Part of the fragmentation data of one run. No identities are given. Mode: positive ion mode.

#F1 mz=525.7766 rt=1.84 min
110.0696/10
116.0688/38
120.0804/63
136.0729/6
155.0905/13
213.1232/62
263.1388/100
264.1423/9
266.1274/11
278.1100/7
315.1534/7
363.1795/7
405.7225/8
419.7214/12

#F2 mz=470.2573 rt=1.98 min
123.0901/8
129.1027/6
130.0479/7
145.0490/5
147.0774/13
151.0843/8
163.0596/18
181.1331/36
199.0867/15
209.1275/8
227.0838/20
229.1592/7
244.1287/100
245.1336/8

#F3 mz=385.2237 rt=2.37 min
86.0911/14
110.0648/5
116.0637/6
120.0729/6
127.0792/24
128.0995/6
155.0725/23
169.1249/5
215.1268/100
216.1316/11
254.1358/5
268.1519/8
272.1459/39
385.2241/12

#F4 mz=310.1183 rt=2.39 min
84.0669/16
86.0824/7
104.0360/76
116.0514/32
120.0608/20
129.0826/12
130.0655/9
147.0887/16
217.0995/14
226.1188/10
238.0904/8
244.1262/100
245.0921/10
245.1088/11

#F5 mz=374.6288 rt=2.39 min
84.0306/11
84.0671/9
104.0358/10
120.0614/9
147.0890/17
167.0547/67
185.0626/32
215.0508/9
217.0989/17
233.0584/36
244.1266/100
245.0959/9
245.1104/11
245.1232/11

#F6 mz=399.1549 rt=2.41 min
84.0592/4
86.0739/18
110.0413/4
116.0405/4
120.0484/5
129.0669/5
143.0794/10
171.0672/7
201.0697/16
213.0673/7
215.0819/7
229.0943/100
230.0960/9
357.1558/4

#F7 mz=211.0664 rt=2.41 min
86.0644/13
87.0666/1
98.0233/6
114.0488/3
127.0396/1
138.0762/7
153.0096/2
154.0166/13
155.0215/2
155.0976/4
183.0814/13
184.0862/1
194.0445/1
211.0663/100

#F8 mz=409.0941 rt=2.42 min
116.0269/10
139.0713/34
147.0217/14
153.0458/25
167.0565/26
169.0714/21
195.0408/56
197.0557/33
215.0596/100
216.0450/18
227.0188/11
244.0391/46
298.0662/49
321.0638/9

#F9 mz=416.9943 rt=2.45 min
116.0091/18
120.0170/28
127.0195/64
128.0214/4
154.9998/100
156.0022/6
211.0327/4
217.0203/5
229.0344/9
263.0006/13
274.0107/18
301.9915/51
302.9937/8
416.9930/14

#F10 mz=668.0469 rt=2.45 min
86.0512/8
125.9883/6
146.9991/6
183.0528/16
211.0331/19
247.9936/13
308.0351/7
312.0280/5
421.0595/5
458.0205/12
522.0535/6
555.0214/23
556.0235/6
668.0467/100

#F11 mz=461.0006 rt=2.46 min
86.0510/2
101.0173/4
103.9979/3
110.0130/3
157.0146/13
204.9928/16
229.0345/100
230.0366/12
232.9718/5
251.0178/2

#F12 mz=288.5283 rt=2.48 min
83.0163/3
86.0511/22
110.0134/100
111.0162/4
116.0095/71
117.0127/4
137.9928/4
178.0405/19
183.0523/3
206.0199/3
223.0387/36
224.0420/3
251.0192/41
252.0217/6

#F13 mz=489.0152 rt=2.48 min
86.0512/16
116.0094/33
136.0041/86
183.0532/33
211.0336/94
229.0349/28
233.0070/39
260.9868/32
263.0015/43
278.9885/49
374.0114/58
375.0138/13
375.9899/45
489.0154/100

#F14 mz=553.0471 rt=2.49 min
86.0516/8
166.9953/9
183.0536/9
184.0113/7
211.0335/10
211.9930/17
229.0358/40
229.9937/15
239.0140/7
308.9846/13
325.0183/22
343.0186/11
440.0221/21
553.0467/100

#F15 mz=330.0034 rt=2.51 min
84.0012/10
102.0018/13
120.0183/37
129.9820/12
141.0295/11
143.0439/25
147.9840/20
169.0108/14
171.0242/25
194.0220/13
217.0215/61
244.9887/100
268.0284/40
316.0044/10

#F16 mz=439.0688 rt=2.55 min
86.0525/9
98.0097/6
125.9906/7
183.0561/32
184.0583/3
211.0368/56
212.0395/6
229.0383/41
230.0406/5
326.0419/100
327.0442/15
439.0684/24

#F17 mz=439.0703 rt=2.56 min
86.0526/36
98.0103/7
116.0115/19
125.9909/5
183.0567/54
184.0594/6
211.0375/100
212.0399/10
229.0389/35
324.0647/47
325.0674/8
326.0431/56
327.0453/9
439.0701/63

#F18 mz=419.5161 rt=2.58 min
120.0206/8
127.0230/8
132.9935/7
155.0036/22
183.0575/14
212.9793/11
217.0249/23
229.9984/100
231.0005/10
245.0061/12
252.0074/9
337.0542/31
365.0354/27
399.0028/13

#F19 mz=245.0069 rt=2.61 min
98.0100/16
103.0032/3
120.0205/60
121.0210/5
125.0073/2
130.9813/3
137.0034/2
148.0010/2
152.9889/7
153.9969/40
154.9975/2
172.0257/5
217.0248/11
245.0065/100

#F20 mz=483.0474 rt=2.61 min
84.0021/5
86.0531/11
98.0102/5
125.9920/6
183.0585/19
211.0393/16
215.0322/100
216.0337/10
294.0359/4
308.0435/6
316.0317/7
367.0333/3
409.0374/5
418.0343/4

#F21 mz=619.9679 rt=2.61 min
116.0126/30
120.0207/22
166.9986/20
185.0001/28
217.0254/71
232.9794/33
245.0067/66
260.9606/20
263.0078/17
339.9635/11
357.9655/18
360.0133/100
361.0153/24
504.9606/16

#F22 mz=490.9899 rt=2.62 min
104.0009/39
116.0126/30
120.0209/69
181.0076/10
201.0061/27
217.0261/23
228.9874/50
229.0417/19
245.0074/33
263.0086/56
360.0135/42
375.9828/98
376.9848/23
490.9895/100

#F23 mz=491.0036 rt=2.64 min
104.0044/44
116.0156/38
120.0246/94
173.0483/24
201.0133/27
217.0315/23
228.9946/45
229.0477/62
245.0145/37
263.0157/52
326.0541/41
360.0235/36
375.9933/100
491.0034/90

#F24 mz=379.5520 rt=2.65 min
84.0098/21
102.0123/56
118.0374/92
120.0308/49
141.0444/20
143.0588/52
171.0431/45
183.0367/24
217.0442/100
227.0111/58
229.0234/37
245.0278/90
268.0569/54
344.0409/72

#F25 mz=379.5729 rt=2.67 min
84.0155/42
102.0189/32
116.0285/40
118.0434/100
120.0378/60
143.0664/54
171.0511/55
217.0574/72
227.0204/68
229.0363/42
229.0724/42
245.0391/79
268.0691/63
344.0607/68

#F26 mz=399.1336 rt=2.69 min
84.0233/31
86.0750/37
98.0348/8
101.0457/26
116.0417/100
120.0507/24
169.0914/17
195.0647/7
197.0802/24
217.0796/14
227.0477/33
245.0680/15
342.0969/14
358.1250/7

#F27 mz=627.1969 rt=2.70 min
116.0409/14
120.0511/8
127.0546/19
155.0432/33
183.1034/7
217.0797/23
229.0982/50
230.0575/6
245.0676/7
286.1063/16
383.1345/69
384.1361/11
399.1061/6
627.1957/100

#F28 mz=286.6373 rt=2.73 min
86.0841/100
87.0892/6
98.0472/17
120.0639/94
121.0671/7
132.0826/20
167.0946/8
169.1101/27
180.0786/11
195.0865/12
197.1016/62
207.1031/6
217.1025/10
245.0916/5

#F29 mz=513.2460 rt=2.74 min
84.0372/26
118.0757/48
120.0708/48
169.1195/40
195.0960/24
197.1123/41
199.0920/62
217.1163/56
227.0853/57
245.1090/39
341.6729/26
342.1575/34
344.1536/100
455.2294/26

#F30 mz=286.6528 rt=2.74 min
86.0891/100
87.0912/7
98.0516/26
103.0464/9
120.0703/75
126.0436/6
132.0911/25
169.1208/12
195.0983/14
197.1129/39
198.1166/8
207.1128/9
217.1167/10
245.1078/11

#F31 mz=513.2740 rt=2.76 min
84.0419/32
86.0936/46
118.0818/47
120.0776/71
169.1283/45
197.1244/56
199.1020/61
217.1277/73
227.0968/84
229.1497/51
245.1222/39
341.6896/28
342.1743/29
344.1738/100

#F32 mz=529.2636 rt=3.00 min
130.0641/39
131.0676/5
158.0617/4
227.1177/66
228.1197/10
229.1536/24
230.1565/2
255.1120/100
256.1147/17
283.1068/54
284.1106/10
380.1583/12
381.1613/2

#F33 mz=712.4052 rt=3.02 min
160.0500/19
170.0599/14
186.0655/9
228.1126/25
229.1561/25
246.1236/9
274.1190/100
275.1225/17
359.2086/14
387.2026/79
388.2069/19
473.2772/8
642.3290/6
712.4055/7

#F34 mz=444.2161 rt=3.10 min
86.0956/7
120.0854/11
138.0949/7
188.0741/47
194.1165/9
216.0704/8
227.1229/8
228.0984/8
229.1532/100
230.1562/28
251.1349/8
313.1205/11
442.1877/8
442.2403/11

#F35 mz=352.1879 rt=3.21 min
123.0548/17
179.1197/43
180.1226/12
193.1292/11
194.1192/48
195.1218/16
235.1073/100
236.1149/17
238.0591/12
279.2084/32
280.1972/10
306.2160/11
330.1181/26
352.1867/43

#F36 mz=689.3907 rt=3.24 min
86.0972/4
206.0819/4
224.0910/4
229.1556/24
230.1587/4
251.1048/14
263.1049/5
319.1671/7
326.2084/100
327.2099/21
336.1946/19
337.1962/4
364.1874/23
365.1885/4

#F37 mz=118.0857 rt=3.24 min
117.1078/7
117.9537/6
118.0841/100

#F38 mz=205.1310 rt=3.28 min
79.0553/16
83.0753/11
96.0787/23
97.1010/8
111.0529/11
118.0604/11
126.9649/9
129.0313/11
138.1282/100
143.0729/18
150.0936/8
165.1393/55
183.1507/15
188.0709/47

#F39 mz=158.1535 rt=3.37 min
74.9311/5
99.0461/9
101.0801/6
102.0935/7
113.0585/9
115.9652/6
138.9556/11
158.1517/100

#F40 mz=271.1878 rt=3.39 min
114.0962/10
135.0847/8
151.1145/8
195.1389/23
199.0914/6
225.2179/5
226.1282/8
228.1417/9
237.1476/6
240.2382/6
255.1565/44
255.2469/6
256.2635/8
271.1871/100

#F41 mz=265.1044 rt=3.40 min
103.0549/8
120.0802/26
121.0829/10
170.0628/12
183.0698/12
192.0836/7
218.0769/11
246.1577/5
263.1344/5
265.1050/100

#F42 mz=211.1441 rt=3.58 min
83.0699/5
84.9600/4
86.0968/20
87.0994/4
98.0613/11
108.0469/4
114.0898/6
125.9881/4
138.1232/5
147.0695/5
147.9952/5
154.0705/8
183.1514/6
211.1454/100

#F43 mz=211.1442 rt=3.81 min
86.0947/25
98.0590/13
109.1028/5
138.0566/5
149.1088/4
150.9885/4
152.9466/5
178.1248/4
183.1467/9
184.1508/10
186.9695/5
193.1588/4
195.9381/6
211.1455/100

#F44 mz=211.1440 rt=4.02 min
86.0954/20
88.9444/4
98.0640/7
112.0273/5
112.1197/5
127.0665/4
127.0788/5
166.1234/6
169.0278/5
170.0093/4
183.1515/10
196.0743/6
199.0522/4
211.1448/100

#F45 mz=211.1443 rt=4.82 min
86.0932/10
97.0677/7
98.0601/18
114.0908/17
115.0521/10
117.0586/10
122.0951/8
127.0854/18
138.1199/10
138.1351/8
142.0243/10
150.9361/7
165.9852/7
211.1405/100

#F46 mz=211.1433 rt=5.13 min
84.9612/3
86.0959/15
87.0987/4
98.0613/9
125.0983/6
126.0932/4
134.9362/4
138.1307/5
164.9906/4
166.9521/4
183.1102/4
188.0292/4
193.1259/7
211.1450/100

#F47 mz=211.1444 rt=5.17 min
84.9574/11
86.0932/46
98.0548/17
114.0993/8
115.9582/8
127.0936/14
136.9890/8
138.1266/8
141.0219/12
149.0568/12
155.0760/10
186.9287/9
190.0391/8
211.1456/100

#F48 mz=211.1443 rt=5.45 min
84.9621/4
86.0952/12
98.0530/5
114.0885/7
125.9811/4
131.9298/5
137.0647/5
138.1198/5
149.0572/7
149.9471/7
152.1031/5
183.1463/18
184.1485/6
211.1450/100

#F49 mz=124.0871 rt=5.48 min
84.9604/22
124.0866/100

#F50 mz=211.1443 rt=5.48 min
84.9610/6
86.0976/14
98.0582/9
106.0378/6
114.0917/13
126.0560/13
138.1209/6
153.1097/7
173.1115/5
179.0890/8
183.1505/12
192.1487/5
208.9027/6
211.1460/100

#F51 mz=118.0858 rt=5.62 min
75.9247/15
118.0852/100

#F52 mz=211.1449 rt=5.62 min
86.0966/11
98.0574/8
125.9881/6
155.1561/6
163.9557/3
165.1077/4
167.9475/4
172.1115/6
183.1514/12
184.0038/6
194.9162/3
211.1461/100

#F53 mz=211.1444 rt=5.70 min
85.0364/6
98.0587/15
107.0835/7
114.0893/8
116.0735/4
119.0587/9
152.0596/6
155.1568/5
156.1608/11
166.0671/6
183.1498/6
187.1174/11
211.1450/100

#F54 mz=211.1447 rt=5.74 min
86.0960/8
98.0607/6
123.0547/6
124.0156/7
127.0723/7
128.0879/7
138.1286/10
153.0599/11
155.8903/5
165.1352/5
211.1461/100

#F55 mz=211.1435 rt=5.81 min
86.0923/12
114.9888/5
138.1285/6
148.8907/5
154.0731/6
155.1398/6
166.1216/6
169.9568/6
172.9561/5
178.1097/9
180.0845/5
183.1522/6
197.0554/8
211.1449/100

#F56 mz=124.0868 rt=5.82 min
81.0703/7
83.0608/21
84.9679/17
89.9395/13
99.0103/12
105.0675/11
106.0715/12
124.0886/100

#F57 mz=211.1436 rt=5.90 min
86.0957/8
123.9819/9
125.0980/14
127.0829/13
138.1279/15
154.0762/7
155.0722/6
155.1578/10
162.0330/13
165.0113/8
169.0975/9
170.9755/7
183.1511/7
211.1449/100

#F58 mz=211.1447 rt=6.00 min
86.0957/17
98.0575/7
154.0887/8
170.0162/6
183.1484/5
185.0290/8
209.1321/5
211.1448/100

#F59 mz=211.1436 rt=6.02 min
84.9579/7
86.0948/12
96.0841/6
98.0534/5
114.0925/17
125.9855/6
126.0746/5
138.1234/10
139.1130/5
153.0699/5
154.0730/10
169.1011/7
182.1273/5
211.1453/100

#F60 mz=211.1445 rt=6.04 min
86.0922/10
98.0493/7
138.1266/21
147.0752/15
153.0638/12
154.0731/15
167.1424/7
185.1650/9
199.0181/8
211.1450/100

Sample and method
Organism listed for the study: Homo sapiens
Instrument: maXis
Study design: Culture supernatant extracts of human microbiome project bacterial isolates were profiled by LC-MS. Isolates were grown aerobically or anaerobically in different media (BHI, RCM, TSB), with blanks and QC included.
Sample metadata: medium: tryptic soy broth; material: culture supernatant; method: C18 reverse phase, positive ESI, maXis Impact HD; strain: Streptococcus parasanguinis F0449; extract: SPE, 100% methanol elution; setting: aerobic
Dataset: HMP cultures full set
Tags: bacteria, cultures, gut
